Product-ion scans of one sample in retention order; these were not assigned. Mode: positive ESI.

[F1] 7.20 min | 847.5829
108.9980;9, 127.0118;17, 137.1061;6, 145.0240;12, 159.0433;8, 183.0437;16, 201.0547;7, 207.1910;8, 225.2046;9, 297.2290;8, 299.2463;100, 300.2502;18, 369.2551;78, 370.2590;20, 387.2652;8, 407.2736;12, 523.4675;6, 844.5759;6

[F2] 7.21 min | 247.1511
107.0310;8, 120.0522;12, 124.0595;100, 125.0620;5, 148.0624;24, 154.0518;7, 165.0903;8, 166.0935;4

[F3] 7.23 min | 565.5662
281.2819;15, 282.2664;100, 283.2692;14, 284.2827;5, 299.2917;22, 300.2968;4, 309.3146;19, 310.2997;94, 311.3010;23, 327.3264;19, 328.3286;6, 565.5669;5

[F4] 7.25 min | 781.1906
149.0208;5, 223.0464;8, 225.0260;4, 284.9966;6, 299.0496;9, 300.0502;8, 301.0475;6, 355.0610;21, 356.0605;15, 357.0599;18, 358.0609;4, 359.0182;8, 360.0214;7, 361.0190;9, 371.0915;5, 373.0916;6, 431.0823;4, 781.1901;100

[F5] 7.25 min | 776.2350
223.0465;32, 281.0390;14, 284.9969;33, 297.0690;10, 299.0498;47, 300.0520;15, 341.0082;11, 355.0616;100, 356.0612;34, 357.0587;21, 359.0213;42, 360.0203;14, 361.0190;10, 371.0928;30, 372.0958;12, 373.0834;9, 429.0823;21, 430.0854;9

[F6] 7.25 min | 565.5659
281.2809;19, 282.2672;92, 283.2708;19, 284.2803;3, 299.2940;21, 300.2983;6, 309.3151;19, 310.2991;100, 311.3004;28, 312.3050;3, 327.3257;21, 328.3302;8, 565.5636;6

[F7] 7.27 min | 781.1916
223.0464;9, 224.0477;5, 225.0333;5, 284.9960;10, 299.0506;16, 300.0485;9, 301.0487;10, 355.0609;20, 356.0600;15, 357.0594;26, 358.0575;6, 359.0194;11, 360.0217;8, 361.0166;9, 371.0907;8, 373.0884;6, 431.0811;5, 781.1904;100

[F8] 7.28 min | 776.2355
149.0203;8, 223.0464;35, 225.0279;14, 281.0387;15, 284.9984;24, 297.0700;9, 299.0503;50, 300.0516;12, 341.0104;11, 355.0613;100, 356.0610;35, 357.0585;25, 359.0197;49, 360.0208;16, 361.0166;9, 371.0917;28, 372.0925;13, 429.0846;20

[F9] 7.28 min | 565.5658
281.2823;17, 282.2674;94, 283.2700;25, 284.2806;5, 299.2947;18, 300.3000;5, 309.3161;12, 310.2995;100, 311.3021;25, 327.3295;22, 328.3290;3, 565.5637;9

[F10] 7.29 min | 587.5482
437.1860;1, 475.1911;1, 475.9964;1, 558.0114;5, 585.4506;2, 587.5475;100

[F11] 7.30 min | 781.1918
223.0478;10, 225.0336;5, 284.9971;8, 299.0502;21, 300.0525;6, 301.0464;11, 355.0608;23, 356.0623;15, 357.0583;24, 358.0594;11, 359.0203;10, 360.0188;9, 361.0186;11, 371.0941;9, 372.0916;8, 373.0920;12, 431.0823;10, 781.1903;100

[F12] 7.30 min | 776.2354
167.0323;14, 223.0462;31, 225.0266;17, 281.0372;16, 284.9969;29, 297.0694;13, 299.0499;48, 300.0516;16, 301.0471;13, 355.0603;100, 356.0616;42, 357.0589;30, 359.0205;45, 360.0196;16, 371.0930;33, 372.0925;13, 429.0821;24, 430.0851;14

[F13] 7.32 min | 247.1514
107.0310;7, 120.0516;9, 124.0599;100, 125.0635;6, 148.0618;30, 154.0495;4, 165.0899;11

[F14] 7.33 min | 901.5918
190.8810;1, 251.0778;1, 901.5908;100

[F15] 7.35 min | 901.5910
314.2661;1, 369.2516;1, 901.5914;100

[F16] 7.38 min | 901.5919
96.9971;1, 901.5900;100

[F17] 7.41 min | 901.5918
739.5013;2, 901.5906;100

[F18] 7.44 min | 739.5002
233.1099;3, 469.2812;3, 470.2761;2, 497.2694;25, 498.2715;8, 499.2578;2, 551.5085;2, 563.4567;5, 564.4684;2, 569.3796;2, 603.5329;2, 739.4990;100

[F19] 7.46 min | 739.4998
190.8851;4, 217.0096;2, 299.0481;2, 299.2460;2, 321.2302;3, 437.1901;4, 453.2696;2, 469.2761;3, 497.2698;26, 498.2726;9, 563.4651;8, 564.4657;2, 603.5365;2, 739.4994;100

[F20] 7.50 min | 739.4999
190.8818;5, 194.9790;3, 299.2423;2, 351.1654;2, 453.2742;2, 497.2682;32, 498.2729;9, 563.4672;5, 564.4727;3, 736.4846;2, 737.4836;3, 739.4983;100

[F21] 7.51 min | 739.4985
190.8819;8, 321.2293;2, 469.2788;2, 483.2535;2, 497.2686;29, 498.2771;5, 499.2672;3, 563.4637;6, 564.4647;2, 603.5310;3, 739.5001;100

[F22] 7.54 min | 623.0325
269.9214;5, 287.9351;5, 289.9311;9, 290.9166;5, 331.9431;15, 351.9514;8, 373.9581;5, 393.9638;22, 413.9708;14, 415.9654;9, 455.9843;22, 457.9805;7, 475.9892;24, 477.9859;42, 540.0034;100, 541.0078;10, 558.0154;35, 623.0324;85

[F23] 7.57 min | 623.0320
269.9227;6, 289.9303;9, 329.9482;6, 331.9429;11, 351.9515;9, 353.9462;5, 393.9636;24, 395.9596;5, 413.9710;16, 415.9652;14, 455.9829;22, 457.9770;6, 475.9895;24, 477.9852;36, 540.0038;100, 541.0069;10, 558.0149;32, 623.0312;83

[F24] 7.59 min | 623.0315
269.9228;4, 289.9318;7, 291.9254;4, 331.9449;11, 351.9514;9, 353.9492;5, 373.9578;4, 393.9644;23, 413.9714;12, 415.9659;13, 455.9837;19, 457.9779;6, 475.9888;19, 477.9862;38, 540.0038;100, 541.0074;8, 558.0148;29, 623.0317;81

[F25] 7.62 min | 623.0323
269.9234;4, 287.9343;5, 289.9320;7, 290.9151;5, 331.9440;13, 351.9513;8, 373.9555;5, 393.9641;22, 413.9701;15, 415.9671;13, 455.9814;21, 457.9807;6, 475.9899;21, 477.9851;36, 540.0037;100, 541.0074;8, 558.0152;34, 623.0309;78

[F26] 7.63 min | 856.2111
223.0477;7, 225.0283;5, 284.9979;9, 299.0523;13, 300.0536;8, 301.0503;9, 355.0610;30, 356.0623;22, 357.0583;27, 358.0602;12, 359.0170;10, 360.0217;11, 361.0169;14, 371.0939;6, 372.0957;8, 373.0941;11, 431.0822;10, 856.2119;100

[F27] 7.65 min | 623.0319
269.9239;4, 289.9308;5, 290.9178;5, 331.9435;12, 351.9510;10, 373.9575;5, 393.9645;25, 395.9584;5, 413.9694;17, 415.9664;16, 455.9820;21, 457.9798;6, 475.9904;25, 477.9849;36, 540.0044;100, 541.0057;9, 558.0150;32, 623.0317;94

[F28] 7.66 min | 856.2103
223.0472;10, 224.0482;5, 284.9982;7, 285.9944;4, 286.9946;7, 299.0488;10, 300.0515;6, 301.0480;6, 355.0613;24, 356.0621;28, 357.0599;31, 358.0600;7, 359.0184;9, 360.0260;6, 371.0940;7, 373.0923;8, 429.0835;5, 856.2116;100

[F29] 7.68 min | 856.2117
223.0460;9, 225.0264;9, 284.9984;18, 299.0462;14, 301.0475;8, 355.0592;23, 356.0627;27, 357.0608;15, 358.0584;13, 359.0167;11, 361.0173;8, 362.0210;6, 430.0730;7, 432.0863;6, 856.2138;100

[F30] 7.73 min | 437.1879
267.1042;12, 435.1586;6, 435.2031;6, 437.1865;100

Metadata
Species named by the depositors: Skin microbe isolates
MS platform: impact HD
Setting: human skin isolate
Material: culture extract of skin isolate
Extract: SPE HLB, 100% MeOH elution
Medium: TSB
Dataset: Human Skin Microbiome Isolates
